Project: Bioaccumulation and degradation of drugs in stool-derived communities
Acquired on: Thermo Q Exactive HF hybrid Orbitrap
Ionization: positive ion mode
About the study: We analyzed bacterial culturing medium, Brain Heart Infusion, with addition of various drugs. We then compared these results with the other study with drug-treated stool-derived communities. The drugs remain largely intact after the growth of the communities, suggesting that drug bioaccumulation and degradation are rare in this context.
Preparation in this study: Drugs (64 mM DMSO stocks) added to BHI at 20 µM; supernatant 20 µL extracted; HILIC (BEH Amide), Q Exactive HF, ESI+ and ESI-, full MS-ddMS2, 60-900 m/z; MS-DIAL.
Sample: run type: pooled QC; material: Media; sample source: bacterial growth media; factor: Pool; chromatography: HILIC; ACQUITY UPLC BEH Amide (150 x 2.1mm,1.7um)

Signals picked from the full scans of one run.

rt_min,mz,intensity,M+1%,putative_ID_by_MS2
0.43,60.0449,6.5e6,-,
0.44,245.1285,5.2e7,14,
0.44,105.0372,1.6e7,-,
0.44,132.1020,8.1e6,-,
0.44,156.1020,6.8e6,11,C8H14NO2+
0.44,144.0478,6.3e6,-,
0.45,229.1006,1.9e7,12,C10H17N2O2S+
0.45,246.1713,9.4e6,14,
0.45,152.0707,7.4e6,10,C8H10NO2+
0.46,165.1023,1.4e7,10,C9H13N2O+
0.46,153.1023,1.3e7,8,C8H13N2O+
0.46,110.0603,1.5e7,-,C6H8NO+
0.46,531.1563,1.3e7,28,
0.46,142.0863,1.0e7,7,
0.46,338.0798,7.8e6,13,
0.47,379.2381,2.8e7,25,C24H31N2O2+
0.48,96.0447,6.1e6,6,
0.50,197.1285,2.8e7,-,
0.51,241.1547,1.1e7,14,C12H21N2O3+
0.51,132.1020,8.9e6,-,
0.52,98.5124,7.0e6,-,
0.52,202.1439,6.5e6,10,C10H20NO3+
0.52,93.0372,3.6e7,3,
0.52,139.0867,3.4e7,7,C7H11N2O+
0.52,195.1129,1.5e7,10,C10H15N2O2+
0.52,114.0552,5.8e6,-,C5H8NO2+
0.53,79.0216,1.6e7,-,
0.53,227.1391,8.3e6,11,C11H19N2O3+
0.54,79.0215,4.9e7,-,
0.54,86.0605,1.9e7,5,
0.54,430.2009,1.3e7,22,C19H32N3O6S+
0.54,100.0760,9.5e7,5,
0.55,219.9727,5.9e7,4,
0.55,178.9460,2.0e7,-,
0.55,261.1235,7.4e6,-,cyclo(tyrosyl-prolyl); C14H16N2O3 [M+H]+
0.55,128.5139,6.1e6,-,
0.55,126.4943,7.7e6,-,
0.55,81.0255,7.4e6,-,
0.56,79.0337,1.8e7,-,
0.57,79.0185,3.6e7,-,
0.57,79.0346,4.3e7,-,
0.57,61.0112,2.4e7,-,
0.57,79.0175,1.1e7,-,
0.58,256.9600,8.5e7,-,
0.59,144.9879,3.2e7,-,
0.60,157.0352,1.1e9,4,C4H13O2S2+
0.60,80.0211,5.5e7,-,
0.60,63.9982,2.9e7,-,
0.60,158.0346,1.6e7,-,
0.60,254.9647,6.0e6,-,
0.60,79.0216,5.8e9,3,
0.62,258.9551,6.8e6,-,
0.63,157.0276,7.2e6,-,
0.64,79.0216,5.7e9,0,
0.64,80.0250,1.5e8,11,
0.64,123.0554,7.7e7,6,Nicotinamide; C6H6N2O [M+H]+
0.64,120.0480,1.2e7,-,
0.67,110.0603,3.2e7,8,C6H8NO+
0.67,79.0344,3.2e7,-,
0.67,79.0097,1.7e7,-,
0.67,377.2071,1.1e7,24,Enalapril; C20H28N2O5 [M+H]+
0.67,273.9500,8.3e6,-,
0.68,261.1234,2.0e7,18,C14H17N2O3+
0.68,167.0816,5.7e6,-,C8H11N2O2+
0.69,126.0551,7.5e6,-,C6H8NO2+
0.69,169.0972,6.1e6,-,C8H13N2O2+
0.69,218.1387,6.1e6,-,C10H20NO4+
0.69,199.1078,6.1e6,-,
0.69,183.1128,6.7e6,-,C9H15N2O2+
0.71,79.0216,3.0e9,-,
0.71,86.0604,2.8e7,6,
0.71,207.1857,8.6e6,15,C13H23N2+
0.71,155.0815,5.7e6,10,
0.72,219.9726,3.6e7,4,
0.72,310.2741,2.8e7,20,dicyclomine; C19H35NO2 [M+H]+
0.72,146.0812,2.3e7,6,C6H12NO3+
0.72,227.1390,6.6e6,14,
0.73,235.1806,4.2e7,15,
0.73,269.1052,2.6e7,16,C13H17ClN2O2 [M+H]+
0.73,122.0966,1.7e7,7,
0.73,193.1700,1.3e7,13,C12H21N2+
0.73,81.0175,8.1e7,-,
0.74,80.0250,2.8e7,-,
0.74,79.0092,8.1e6,-,
0.75,256.1809,2.1e7,18,
0.75,81.0175,5.5e7,-,
0.75,79.0346,6.4e6,-,
0.76,335.1480,1.8e7,17,
0.76,144.9822,6.4e6,-,
0.77,328.1213,5.1e7,19,Loxapine; C18H18ClN3O [M+H]+
0.77,338.2116,1.8e7,26,lobeline; C22H27NO2 [M+H]+
0.77,308.1858,3.7e7,18,Buflomedil; C17H25NO4 [M+H]+
0.77,80.0250,1.3e7,-,
0.77,98.0604,6.5e6,5,
0.77,227.1543,6.3e6,17,C15H19N2+
0.78,179.1544,1.8e7,10,
0.78,314.2075,1.2e7,17,C15H28N3O4+
0.78,205.1700,6.5e6,14,C13H21N2+
0.78,182.1289,6.4e6,11,
0.79,326.2480,2.7e7,24,tolterodine; C22H31NO [M+H]+
0.79,302.2480,6.1e7,21,C20H31NO [M+H]+
0.81,79.0217,5.7e8,2,
0.81,281.2014,4.4e7,19,imipramine; C19H24N2 [M+H]+
0.81,140.0707,9.1e6,9,C7H10NO2+
0.81,278.2116,3.4e7,18,C17H28NO2+
0.81,319.1032,3.4e7,17,
0.81,165.1388,2.7e7,11,C10H17N2+
0.81,182.9853,2.5e7,-,
0.81,415.1453,1.7e7,18,C17H21F6N2O3+
0.81,213.1387,9.3e6,17,C14H17N2+
0.81,141.9587,7.3e6,-,
0.82,191.1544,9.7e6,13,C12H19N2+
0.82,102.1281,9.5e6,8,C6H16N+
0.83,340.2386,9.9e7,-,disopyramide; C21H29N3O [M+H]+
0.83,264.1960,5.9e7,16,
0.83,275.1311,5.5e7,-,chlorpheniramine; C16H19ClN2 [M+H]+
0.83,272.2010,3.8e7,-,Dextromethorphan; C18H25NO [M+H]+
0.83,277.1282,1.8e7,17,
0.83,293.1133,6.5e6,-,
0.84,267.1857,2.7e7,-,desipramine; C18H22N2 [M+H]+
0.84,386.2552,1.7e7,24,buspirone; C21H31N5O2 [M+H]+
0.86,199.1230,9.2e6,-,C13H15N2+
0.86,185.0922,6.4e6,-,
0.86,157.0973,5.7e6,8,C7H13N2O2+
0.86,260.2011,2.5e7,18,C17H25NO [M+H]+
0.86,384.1742,2.4e7,23,Quetiapine; C21H25N3O2S [M+H]+
0.87,298.0970,9.6e7,11,5'-methylthioadenosine; C11H15N5O3S [M+H]+
0.87,228.1344,5.7e7,10,C10H18N3O3+
0.87,211.1078,1.2e7,-,C10H15N2O3+
0.88,213.1235,7.9e6,12,
0.89,151.1231,3.5e7,10,C9H15N2+
0.89,341.2421,2.2e7,12,
0.91,291.1260,5.0e7,17,carbinoxamine; C16H19ClN2O [M+H]+
0.91,273.2044,7.5e6,11,
0.92,276.1345,9.9e6,-,C14H18N3O3+
0.92,243.1341,9.4e6,12,C11H19N2O4+
0.92,185.1074,1.0e7,12,C12H13N2+
0.92,262.1188,6.3e6,19,C13H16N3O3+
0.93,748.4845,7.0e6,40,
0.94,259.0402,3.9e7,11,C11H12Cl2N2O [M+H]+
0.94,379.1241,1.4e7,18,mefloquine; C17H16F6N2O [M+H]+
0.94,61.0402,5.6e6,-,
0.94,308.2222,2.5e7,18,
0.94,186.0762,6.4e6,11,C8H12NO4+
0.96,220.1181,6.0e7,9,pantothenic acid; C9H17NO5 [M+H]+
0.97,201.1388,3.7e7,-,tetrahydrozoline; C13H16N2 [M+H]+
0.98,300.1475,4.7e7,14,Metoclopramide; C14H22ClN3O2 [M+H]+
0.99,81.0175,6.0e6,-,
1.00,370.1798,3.8e7,19,Amisulpride; C17H27N3O4S [M+H]+
1.00,199.1079,3.7e7,10,C9H15N2O3+
1.00,242.1500,6.9e7,8,
1.00,411.2605,2.4e7,21,C20H35N4O5+
1.00,225.1235,1.2e7,-,C11H17N2O3+
1.00,175.1078,1.2e7,8,
1.00,330.2026,1.2e7,-,C15H28N3O5+
1.01,247.1807,6.0e7,16,
1.01,132.1021,1.9e7,6,C6H14NO2+
1.01,264.1320,5.8e6,12,
1.02,79.0217,9.5e7,-,
1.03,211.1231,4.9e7,15,C14H14N2 [M+H]+
1.03,185.0922,1.2e7,8,
1.03,427.2554,8.3e6,-,C20H35N4O6+
1.03,124.0871,7.4e6,-,C6H10N3+
1.04,124.0395,3.3e7,6,C6H6NO2+
1.04,249.0904,3.1e7,12,
1.04,214.1187,1.2e7,10,C9H16N3O3+
1.06,230.0248,3.5e7,10,
1.06,102.1281,1.0e7,-,C6H16N+
1.08,227.1028,3.5e7,11,
1.08,209.0922,7.6e6,11,C10H13N2O3+
1.10,229.0974,3.4e7,15,Ozagrel; C13H12N2O2 [M+H]+
1.10,266.1654,1.8e7,19,Mirtazapine; C17H19N3 [M+H]+
1.10,140.0820,9.0e6,7,C6H10N3O+
1.10,138.0915,9.0e6,-,C8H12NO+
1.10,124.0871,7.9e6,-,
1.10,150.0775,7.4e6,-,
1.10,195.1493,5.7e6,11,C11H19N2O+
1.12,442.1468,1.5e7,22,Dofetilide; C19H27N3O5S2 [M+H]+
1.12,79.0217,8.7e7,-,
1.14,195.0766,2.1e7,10,C9H11N2O3+
1.14,170.0813,2.0e7,9,C8H12NO3+
1.14,178.1340,1.1e7,10,C10H16N3+
1.14,171.0765,5.8e6,10,
1.16,212.1031,5.9e7,10,C9H14N3O3+
1.16,546.2702,1.6e7,31,
1.16,226.1187,1.6e7,14,C10H16N3O3+
1.16,184.1082,1.1e7,9,C8H14N3O2+
1.16,181.0972,8.1e6,-,C9H13N2O2+
1.19,245.0956,5.7e7,11,C10H17N2O3S+
1.19,137.1074,4.8e7,8,C8H13N2+
1.20,79.0217,7.9e7,-,
1.21,149.1074,9.5e6,9,C9H13N2+
1.21,88.1125,6.6e6,6,
1.22,123.0919,8.6e6,-,C7H11N2+
1.22,242.0804,9.9e6,10,
1.22,124.0871,9.5e6,-,C6H10N3+
1.23,276.1345,4.1e7,16,C14H18N3O3+
1.23,228.1344,7.9e6,-,C10H18N3O3+
1.26,79.0217,6.9e7,-,
1.26,86.0605,9.7e6,5,
1.27,314.1056,1.7e7,18,
1.27,124.0871,1.0e7,-,C6H10N3+
1.27,132.1021,8.6e6,-,C6H14NO2+
1.27,147.0765,8.4e6,5,
1.28,196.1697,2.0e7,-,C12H22NO+
1.28,206.1025,1.5e7,8,
1.29,305.1579,5.9e6,-,
1.35,123.0919,3.1e7,8,C7H11N2+
1.35,258.1855,2.3e7,19,Dextrorphan; C17H23NO [M+H]+
1.35,124.0871,9.7e6,-,
1.35,183.1129,7.1e6,10,
1.35,167.1180,6.5e6,-,C9H15N2O+
1.36,79.0217,5.2e7,-,
1.37,227.1028,2.5e7,11,
1.37,135.0918,7.9e6,9,
1.37,427.2554,6.3e6,21,C20H35N4O6+
1.41,304.1545,3.3e7,-,C17H22NO4+
1.42,158.0813,2.9e7,8,C7H12NO3+
1.42,88.1125,7.5e6,-,C5H14N+
1.44,297.1963,3.1e7,20,Palonosetron; C19H24N2O [M+H]+
1.44,290.1752,2.3e7,20,C17H24NO3+
1.44,180.1748,2.0e7,12,Memantine; C12H21N [M+H]+
1.44,212.1031,6.5e7,10,C9H14N3O3+
1.47,313.2024,2.3e7,18,Granisetron; C18H24N4O [M+H]+
1.47,124.0871,1.1e7,-,C6H10N3+
1.53,79.0217,4.8e7,-,
1.54,245.0956,3.5e7,10,C10H17N2O3S+
1.54,184.0639,3.3e7,6,C5H14NO4S+
1.54,124.0871,1.3e7,6,C6H10N3+
1.56,296.1429,2.7e7,17,sumatriptan; C14H21N3O2S [M+H]+
1.56,88.1125,1.9e7,6,C5H14N+
1.56,124.0871,1.3e7,-,C6H10N3+
1.57,226.1187,1.3e7,11,C10H16N3O3+
1.58,109.0763,1.9e7,6,C6H9N2+
1.58,295.1555,1.7e7,19,alosetron; C17H18N4O [M+H]+
1.58,132.1021,7.5e6,-,C6H14NO2+
1.60,102.1281,8.3e6,-,C6H16N+
1.61,88.1125,9.3e6,-,
1.61,328.1869,1.0e7,14,C15H26N3O5+
1.61,485.2610,9.1e6,24,
1.62,243.1341,5.8e7,12,
1.63,337.2124,5.8e7,19,Acebutolol; C18H28N2O4 [M+H]+
1.63,378.1886,9.6e6,-,
1.63,102.1281,9.5e6,-,C6H16N+
1.64,136.0618,3.9e8,5,C5H6N5+
1.64,105.0702,2.9e7,8,C8H9+
1.64,137.0589,7.1e6,5,
1.64,194.1653,7.0e6,13,C11H20N3+
1.64,153.1023,7.0e6,10,C8H13N2O+
1.65,122.0966,2.2e7,8,C8H12N+
1.66,137.0651,1.7e7,-,
1.67,219.0799,1.3e7,8,C8H15N2O3S+
1.67,272.1004,1.4e7,10,
1.68,100.1124,7.0e6,7,Cyclohexylamine; C6H13N [M+H]+
1.69,310.1318,3.3e7,16,Zacopride; C15H20ClN3O2 [M+H]+
1.70,137.0458,2.0e8,5,
1.70,102.1280,1.4e7,-,C6H16N+
1.71,404.1427,3.6e7,17,
1.71,313.1482,3.5e7,18,C17H21N4S+
1.71,164.0819,3.1e7,9,C8H10N3O+
1.71,206.1024,1.2e7,-,C8H16NO5+
1.71,74.0969,6.5e6,4,
1.71,67.0259,5.7e6,-,
1.71,268.1040,4.8e8,11,
1.71,200.1030,1.0e7,10,C8H14N3O3+
1.71,289.1741,8.5e6,10,
1.71,183.0765,5.9e6,8,
1.72,250.1048,8.3e6,-,
1.72,95.0607,6.5e6,-,
1.72,67.0252,5.5e6,-,
1.73,223.1441,7.1e6,-,C12H19N2O2+
1.73,114.0664,9.3e8,-,C4H8N3O+
1.73,288.1707,5.4e7,-,Zolmitriptan; C16H21N3O2 [M+H]+
1.75,95.0607,1.5e7,9,
1.75,114.0664,1.3e9,0,C4H8N3O+
1.75,227.1251,2.9e8,9,C8H15N6O2+
1.75,115.0697,5.7e7,2,
1.75,115.0635,1.4e7,6,
1.76,129.1024,1.4e7,7,C6H13N2O+
1.76,117.0852,6.8e6,-,
1.76,228.1222,6.2e6,-,
1.76,99.0920,6.1e6,-,C5H11N2+
1.76,172.1193,5.5e6,8,C6H14N5O+
1.77,214.0897,3.8e7,11,
1.77,86.0968,1.2e7,-,C5H12N+
1.78,332.1210,2.6e7,12,C12H22N5O2S2+
1.78,84.0812,1.0e7,8,
1.78,104.0865,5.4e6,-,
1.79,102.1281,1.6e7,7,C6H16N+
1.79,104.0895,6.0e6,-,
1.81,113.1638,1.4e7,7,
1.81,104.1072,2.4e9,6,C5H14NO [M]+
1.82,167.0928,8.2e6,-,
1.82,167.1180,5.5e6,-,
1.83,105.1108,1.2e8,3,
1.83,315.1485,1.7e7,14,
1.83,124.0871,1.0e7,-,C6H10N3+
1.85,270.1714,3.3e7,14,rizatriptan; C15H19N5 [M+H]+
1.85,72.0813,5.6e6,-,
1.85,409.2447,6.3e6,23,C20H33N4O5+
1.87,79.0217,2.5e7,-,
1.87,88.1125,1.0e7,6,
1.87,194.1653,2.2e7,11,C11H20N3+
1.87,124.0871,1.4e7,6,C6H10N3+
1.87,140.0819,9.3e6,6,
1.87,602.2647,8.4e6,33,C29H40N5O7S+
1.87,211.1190,7.9e6,10,C9H15N4O2+
1.89,277.1185,1.2e7,16,
1.89,154.0724,1.1e7,-,C5H7N5O [M+H]+
1.89,166.0725,1.5e7,6,
1.89,88.0761,5.8e6,6,
1.90,358.2702,1.0e7,21,
1.90,314.1711,8.0e6,17,C14H24N3O5+
1.90,340.1869,6.2e6,-,
1.91,457.2297,1.6e7,23,C20H33N4O8+
1.91,292.1293,1.3e7,17,C14H18N3O4+
1.91,156.1133,8.4e6,8,C7H14N3O+
1.91,229.1184,7.5e7,11,C10H17N2O4+
1.91,85.1326,4.2e7,2,
1.92,279.1705,1.9e7,16,
1.93,121.0650,9.4e6,9,C8H9O+
1.93,174.1126,7.3e6,10,C8H16NO3+
1.94,222.1714,1.1e7,12,C11H20N5+
1.94,316.1294,2.1e7,-,
1.96,74.0718,1.6e7,5,
1.96,310.2015,2.4e7,17,nadolol; C17H27NO4 [M+H]+
1.96,183.1129,1.5e7,9,
1.96,376.2234,1.5e7,22,
1.96,209.1286,1.4e7,10,C11H17N2O2+
1.97,74.0718,3.6e7,2,
1.97,255.1705,1.6e7,12,C13H23N2O3+
1.98,194.1653,2.2e7,11,C11H20N3+
1.98,344.2546,1.3e7,18,
1.98,211.1442,1.3e7,12,
1.99,130.0976,2.8e8,0,C5H12N3O+
1.99,112.0872,2.9e7,5,
1.99,70.0656,2.6e7,4,
1.99,131.1010,1.5e7,-,
1.99,289.1547,8.1e6,19,C16H21N2O3+
2.00,251.1503,2.7e8,13,
2.00,496.2770,3.9e7,25,C23H38N5O7+
2.00,84.0812,7.6e6,6,
2.00,127.1232,1.7e7,8,
2.01,104.1073,7.3e6,-,C5H14NO [M]+
2.02,308.1719,2.0e7,15,
2.02,317.1345,8.8e6,15,C13H21N2O7+
2.02,74.0605,8.0e6,-,
2.03,245.1861,1.5e8,13,C12H25N2O3+
2.03,342.2390,1.0e7,-,diprotin A; C17H31N3O4 [M+H]+
2.03,180.1496,8.0e6,12,C10H18N3+
2.03,356.2294,6.1e6,16,
2.03,79.0217,2.0e7,-,
2.04,74.0606,3.3e7,4,
2.04,473.2765,2.9e7,29,C25H37N4O5+
2.05,889.4824,1.4e7,53,
2.05,265.1549,8.6e6,15,
2.05,318.2178,7.2e6,18,
2.06,285.1348,2.3e7,17,
2.06,237.1347,7.8e6,11,C11H17N4O2+
2.08,261.0905,1.4e7,10,C10H17N2O4S+
2.08,269.1067,1.4e7,10,C11H17N4O2S+
2.08,308.1717,1.4e7,16,
2.08,242.1135,6.8e6,10,C10H16N3O4+
2.09,375.2617,8.2e7,45,
2.09,279.1704,2.5e7,16,
2.09,330.2388,8.0e6,19,
2.09,318.1813,6.1e6,17,
2.10,427.2917,2.3e7,21,C21H39N4O5+
2.10,505.3022,1.1e7,28,
2.10,263.1424,6.8e6,13,C11H23N2O3S+
2.11,137.0459,8.1e6,5,
2.11,160.1333,1.8e7,8,C8H18NO2+
2.11,661.4035,6.6e6,39,C32H53N8O7+
2.12,235.1188,1.5e9,12,
2.12,237.1346,2.5e7,12,C11H17N4O2+
2.12,236.1163,1.8e7,-,
2.12,469.2309,1.1e7,25,C22H29N8O4+
2.13,627.3503,2.9e7,35,
2.13,328.2232,1.1e7,18,
2.13,195.1606,5.7e6,11,
2.14,270.1925,6.7e7,12,C12H24N5O2+
2.14,111.0443,1.9e7,6,C6H7O2+
2.14,60.0562,1.5e7,-,
2.14,116.0821,1.1e7,-,C4H10N3O+
2.16,146.1176,9.5e6,6,C7H16NO2+
2.17,491.2867,3.4e7,28,
2.17,439.2917,1.7e7,25,C22H39N4O5+
2.17,231.1126,1.5e7,16,
2.17,195.1129,5.5e6,-,C10H15N2O2+
2.18,79.0217,1.3e7,-,
2.18,242.1863,5.2e7,13,C12H24N3O2+
2.19,397.2084,5.2e7,20,C18H29N4O6+
2.19,558.3289,1.7e7,35,
2.19,627.3724,7.0e6,34,
2.20,152.0567,1.2e8,5,C5H6N5O+
2.20,382.2199,6.4e6,-,
2.21,304.1767,2.9e7,15,
2.21,288.1489,1.0e7,10,
2.21,530.2977,3.8e7,30,C27H40N5O6+
2.21,265.1548,1.3e7,14,Valylphenylalanine; C14H20N2O3 [M+H]+
